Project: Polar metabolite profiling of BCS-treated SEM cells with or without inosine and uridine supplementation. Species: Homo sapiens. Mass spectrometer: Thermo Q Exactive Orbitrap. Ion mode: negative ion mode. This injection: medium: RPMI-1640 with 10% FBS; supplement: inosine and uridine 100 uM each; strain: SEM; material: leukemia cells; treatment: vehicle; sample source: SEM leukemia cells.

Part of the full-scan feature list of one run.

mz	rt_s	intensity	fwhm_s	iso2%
395.000	257	7.1e6	86	-
106.997	257	5.6e6	17	-
111.996	257	5.3e6	17	-
164.019	257	2.9e6	45	-
189.980	257	2.0e6	38	-
218.990	257	1.6e6	14	-
174.985	258	2.5e7	90	-
87.885	258	2.4e7	51	-
394.986	258	1.2e7	86	-
193.008	258	1.1e7	104	-
170.996	258	1.1e7	99	-
226.009	258	5.3e6	71	-
213.992	259	2.0e7	100	-
98.743	259	5.7e6	104	-
139.987	259	5.1e6	83	-
188.985	259	3.2e6	14	-
394.965	260	2.7e9	104	9
306.985	260	5.6e8	102	-
110.992	260	5.5e7	52	-
139.991	260	3.1e7	77	-
257.967	260	2.2e7	101	-
154.964	260	6.6e6	28	-
398.956	260	6.1e6	56	-
321.985	260	3.9e6	29	-
88.107	260	3.5e6	26	-
152.985	260	3.1e6	55	-
202.014	260	1.9e6	17	-
231.990	261	3.2e7	100	-
205.987	261	2.2e7	106	-
204.979	261	8.9e6	90	-
256.974	261	5.9e6	28	-
257.959	261	5.4e6	54	-
277.996	261	4.9e6	11	-
139.024	261	2.5e6	61	-
138.970	261	2.0e6	20	-
88.108	261	2.0e6	20	-
153.998	262	2.6e8	101	-
196.980	262	3.2e7	100	-
140.983	262	2.4e7	41	-
258.977	262	9.7e6	16	-
229.959	262	6.1e6	25	-
259.963	262	2.5e6	38	-
176.018	262	1.6e6	17	-
197.987	263	1.5e8	108	-
154.986	263	1.3e7	105	-
234.970	263	4.3e6	30	-
134.008	263	3.6e6	45	-
154.995	263	2.1e6	6	-
394.758	265	5.3e6	44	-
189.993	265	3.6e6	41	-
205.975	265	3.3e6	90	-
353.974	265	2.6e6	74	-
108.004	265	2.2e6	35	-
151.995	265	2.0e6	31	-
233.982	266	1.8e7	98	-
123.988	266	3.8e6	92	-
260.969	266	3.1e6	90	-
152.986	267	2.7e6	32	-
261.990	267	2.4e6	31	-
277.990	267	1.7e6	7	-
307.989	268	7.1e7	102	-
275.979	268	6.6e7	105	-
151.982	268	8.8e6	13	-
124.000	268	7.6e6	35	-
261.974	268	5.9e6	82	-
154.997	268	2.9e6	78	-
87.885	269	2.8e7	6	-
394.992	269	1.8e7	105	-
87.884	269	9.0e6	59	-
261.996	269	6.7e6	58	-
94.996	269	6.3e6	20	-
171.016	269	6.1e6	83	-
790.941	270	6.0e8	62	22
242.982	270	2.0e7	99	-
257.963	270	8.8e6	99	-
258.004	270	4.9e6	14	-
175.487	270	4.6e6	32	-
153.990	270	3.2e6	14	-
147.016	270	1.6e6	16	-
138.021	272	2.6e7	105	-
87.997	272	8.8e6	45	-
394.930	272	7.1e6	23	-
257.874	272	6.3e6	15	-
795.939	272	5.6e6	21	-
307.004	272	4.3e6	14	-
78.906	272	1.9e6	66	-
198.987	272	1.7e6	22	-
257.871	273	7.9e6	47	-
139.030	273	1.6e6	20	-
258.094	274	8.2e6	20	-
258.008	274	4.6e6	10	-
212.985	274	4.4e6	86	-
395.015	274	4.0e6	6	-
215.988	274	1.6e6	9	-
794.938	275	1.6e7	40	-
301.011	275	6.2e6	79	-
106.997	275	5.3e6	14	-
138.993	275	3.9e6	20	-
198.003	275	3.5e6	10	-
257.951	275	3.0e6	17	-
154.998	275	2.1e6	21	-
233.977	275	2.1e6	36	-
175.976	275	1.6e6	8	-
257.993	276	2.0e7	87	-
141.986	276	2.3e6	53	-
184.023	276	2.0e6	14	-
123.996	277	5.2e6	28	-
138.982	278	2.6e6	10	-
422.996	281	1.8e6	9	-
152.985	282	1.8e6	21	-
258.024	282	1.8e6	18	-
130.089	283	2.1e6	12	-
257.955	284	2.5e6	6	-
262.988	286	2.9e6	8	-
395.995	288	1.9e6	32	-
88.107	288	1.8e6	8	-
812.923	291	3.7e6	97	-
129.021	291	3.3e6	20	-
262.983	293	1.8e6	10	-
88.107	293	1.5e6	24	-
394.755	299	2.8e6	15	-
181.993	303	2.6e6	56	-
110.992	304	2.9e7	13	-
87.885	304	1.3e7	10	-
394.930	304	4.6e6	20	-
258.092	304	4.2e6	9	-
395.174	304	3.9e6	9	-
277.944	304	3.6e6	9	-
257.875	304	3.5e6	6	-
492.932	304	3.0e6	5	-
395.015	304	2.9e6	8	-
124.000	304	2.8e6	16	-
625.951	304	2.6e6	5	-
394.762	304	2.5e6	9	-
278.983	304	2.4e6	5	-
245.972	304	2.4e6	9	-
394.923	304	2.1e6	12	-
138.003	304	2.0e6	44	-
197.982	304	1.6e6	8	-
257.951	304	1.6e6	7	-
394.908	304	1.5e6	12	-
87.997	307	1.9e6	24	-
395.168	307	1.8e6	9	-
257.963	312	1.9e6	13	-
122.992	313	9.9e6	15	-
89.024	315	4.9e6	60	-
87.885	318	5.4e6	9	-
87.885	325	4.7e6	23	-
594.978	325	3.2e6	63	-
177.042	327	2.5e6	29	-
139.991	327	2.3e6	17	-
99.009	329	2.3e6	7	-
143.000	332	3.0e6	7	-
99.009	336	5.3e6	7	-
129.021	340	1.9e7	19	-
102.020	340	1.8e6	22	-
347.026	340	1.6e6	22	-
85.029	341	2.4e6	12	-
99.009	342	5.9e6	13	-
111.010	342	5.1e6	15	-
112.990	343	5.0e6	26	-
143.000	344	7.4e6	31	-
758.970	344	1.7e6	36	-
233.031	346	7.1e6	39	-
362.993	347	3.1e6	37	-
275.013	351	2.7e6	46	-
257.981	353	3.4e8	5	-
138.987	353	4.9e7	5	4
229.987	353	3.4e7	5	8
350.975	353	2.5e7	5	9
110.992	353	8.1e6	5	-
122.992	353	8.1e6	5	11
409.043	353	6.9e6	19	-
273.976	353	6.6e6	5	-
196.980	353	6.3e6	5	-
426.937	353	6.1e6	15	-
625.951	353	3.4e6	5	-
277.944	353	3.4e6	7	-
245.972	353	3.4e6	5	-
394.986	353	3.3e6	17	-
174.985	353	3.2e6	5	-
410.960	353	3.0e6	5	-
232.974	353	2.9e6	5	-
175.026	353	2.7e6	5	-
200.019	353	2.3e6	5	-
426.955	353	2.3e6	5	-
242.982	353	2.2e6	5	-
289.038	353	2.2e6	5	-
416.947	353	2.1e6	83	-
233.982	353	1.9e6	5	-
199.011	353	1.7e6	5	-
128.037	358	6.0e6	14	-
323.062	359	3.3e6	15	-
173.010	361	1.4e7	35	2
364.991	361	6.7e6	10	9
275.041	361	6.5e6	10	-
75.009	361	5.8e6	12	-
254.016	361	4.1e6	12	-
275.022	361	2.6e6	9	-
159.012	361	2.0e6	6	-
363.038	361	1.8e6	19	-
146.047	361	1.6e6	10	-
114.057	363	2.3e6	14	-
114.057	370	2.1e6	15	-
303.036	370	2.0e6	28	-
115.005	370	1.5e6	14	-
461.074	373	3.0e6	27	6
191.021	374	3.9e7	22	1
261.061	374	3.3e7	25	2
129.021	374	2.7e7	28	1
383.047	374	9.8e6	16	4
171.031	374	6.2e6	27	-
85.029	374	2.3e6	54	-
391.033	376	2.1e7	21	-
138.987	377	2.4e7	5	-
259.984	377	2.3e7	5	7
790.941	377	2.1e7	5	22
305.032	377	1.0e7	14	3
586.993	377	6.4e6	27	-
390.037	377	5.4e6	20	-
275.979	377	4.1e6	5	-
276.988	377	3.6e6	5	-
273.976	377	3.1e6	5	-
304.036	377	2.8e6	14	-
122.992	377	2.6e6	5	-
110.992	377	2.6e6	5	-
260.981	377	1.9e6	5	-
410.960	377	1.7e6	3	-
231.990	377	1.7e6	5	-
155.002	377	1.7e6	3	-
155.994	377	1.6e6	5	-
105.020	378	1.4e7	13	1
219.032	378	2.9e6	12	-
135.031	378	2.0e6	42	-
99.009	379	2.4e6	5	-
190.095	379	1.8e6	17	-
206.031	381	5.5e6	22	-
406.043	381	3.7e6	23	-
94.981	381	2.3e6	18	-
180.068	381	1.6e6	16	-
259.046	381	1.5e6	35	-
323.062	383	4.3e6	24	4
130.016	383	1.9e6	7	-
138.987	384	1.5e7	5	-
790.941	384	9.2e6	5	22
350.975	384	8.0e6	5	10
147.031	395	4.9e6	59	-
190.037	395	4.4e6	61	-
130.016	395	3.8e6	15	-
87.009	395	1.8e6	27	-
94.981	404	3.1e6	23	-
306.985	406	1.9e7	5	8
259.984	406	4.7e6	5	-
381.048	406	4.3e6	5	-
790.941	406	2.7e6	5	-
362.042	406	2.1e6	8	-
245.972	406	1.8e6	5	-
195.052	407	7.0e6	19	2
339.074	408	2.4e6	14	-
245.043	409	3.6e6	16	-
367.069	409	2.7e6	15	3
309.063	412	5.1e6	17	-
94.981	413	3.1e6	20	-
355.052	413	2.1e6	29	-
320.998	413	1.8e6	16	-
75.009	414	1.6e6	9	-
279.053	415	3.9e7	19	2
306.052	415	1.8e7	22	-
278.056	415	9.8e6	19	-
337.058	415	5.6e6	21	3
135.031	416	1.6e8	17	1
307.048	416	7.0e7	22	2
165.041	416	1.9e7	17	-
341.018	416	1.5e6	17	-
163.026	418	1.7e8	20	1
136.034	418	7.3e6	17	-
327.057	418	4.9e6	16	-
369.013	418	1.6e6	17	-
103.004	419	4.8e7	19	1
349.039	419	1.9e6	15	-
173.010	420	7.8e6	56	2
335.043	422	6.1e7	28	2
334.047	423	1.5e7	27	-
174.042	424	2.0e6	33	-
94.981	427	2.9e6	6	-
365.993	431	4.1e6	22	-
87.009	433	2.7e6	12	-
309.046	434	5.4e6	28	3
94.981	436	3.2e6	20	-
144.008	436	2.4e6	25	-
351.038	437	2.2e6	20	-
87.009	438	3.1e6	5	-
99.009	440	1.8e6	13	-
145.009	444	2.1e6	10	-
71.014	444	1.6e6	15	-
115.005	445	9.7e6	10	-
363.038	448	6.6e6	30	-
345.027	448	1.9e6	21	-
291.036	449	8.7e6	15	3
87.009	449	5.1e6	12	-
143.000	449	3.5e6	10	-
145.009	449	3.2e6	8	-
71.014	449	2.3e6	5	-
115.005	450	1.3e7	5	-
145.020	450	2.8e6	18	-
182.989	450	1.8e6	17	-
145.015	453	4.9e8	21	1
143.000	453	5.9e6	5	-
71.014	453	2.8e6	8	-
391.032	453	2.3e6	32	-
98.967	453	1.8e6	28	-
96.970	455	4.5e6	29	-
337.041	455	3.3e6	18	-
161.010	455	2.4e6	25	-
292.072	455	1.8e6	16	-
115.005	456	1.6e7	6	1
87.009	456	6.6e6	18	-
180.992	456	5.0e6	18	-
99.009	456	3.9e6	16	-
214.997	456	3.2e6	15	36
231.051	456	2.3e6	15	-
323.062	456	2.3e6	32	-
145.010	456	2.1e6	11	-
242.080	456	1.9e6	16	-
208.986	457	3.6e6	22	32
175.017	457	1.6e6	8	-
226.997	458	2.3e7	18	35
336.062	458	1.7e6	18	-
165.041	459	8.4e7	11	1
365.053	459	6.9e6	17	-
337.058	459	6.2e6	20	-
309.063	459	4.5e6	15	58
195.052	459	3.6e6	11	-
339.074	460	1.2e7	12	13
338.078	460	3.1e6	12	-
364.057	460	1.8e6	17	-
349.058	465	3.8e6	28	-
265.056	468	2.7e6	20	-
339.057	472	2.4e6	45	-
335.043	473	1.3e7	5	-
146.019	473	7.5e6	3	-
331.072	473	4.2e6	45	-
197.809	473	3.9e6	5	-
334.046	473	3.3e6	5	-
195.812	473	3.1e6	5	-
381.048	473	2.3e6	5	-
380.064	473	2.1e6	5	-
199.806	473	1.9e6	5	-
160.843	473	1.7e6	5	-
162.840	473	1.7e6	5	-
257.981	474	5.3e6	5	16
435.078	475	2.0e6	20	25
319.048	478	1.9e6	44	-
145.063	479	9.3e6	10	-
245.030	479	3.9e6	14	-
347.043	479	2.5e6	14	-
375.038	480	1.2e7	9	-
393.048	480	2.8e6	10	-
249.025	480	2.2e6	53	-
177.030	481	1.7e7	5	-
124.009	481	9.7e6	5	-
175.017	481	9.5e6	3	-
192.024	481	1.8e6	53	-
71.014	481	1.6e6	10	-
119.036	482	2.0e6	18	-
87.009	483	1.7e7	5	-
175.016	486	1.8e7	16	-
175.014	486	7.3e6	21	-
175.038	486	7.0e6	30	-
300.039	486	6.8e6	18	-
101.025	486	3.8e6	49	-
124.009	487	1.7e7	6	-
174.964	487	1.4e7	8	-
175.011	487	6.5e6	9	-
71.014	487	4.2e6	10	-
175.018	488	3.8e7	20	-
175.086	488	1.3e7	6	-
358.047	489	1.4e7	39	-
174.961	489	7.4e6	5	-
359.043	490	5.4e7	39	-
175.040	490	5.8e6	15	-
175.009	490	4.2e6	16	-
174.018	491	1.2e7	32	-
111.010	491	3.6e6	21	-
361.047	491	2.0e6	22	-
352.061	493	1.7e7	29	-
153.998	493	5.4e6	16	-
169.993	493	2.9e6	47	-
175.026	494	4.2e9	30	1
115.005	494	9.9e7	30	-
373.039	494	1.1e7	34	-
213.982	494	6.8e6	56	-
112.989	494	4.8e6	38	-
99.009	494	4.5e6	42	-
85.029	494	3.1e6	39	-
86.001	495	3.5e6	15	-
375.003	495	2.1e6	15	-
87.009	496	2.5e7	13	-
127.005	496	9.7e6	14	-
253.002	496	2.4e6	24	-
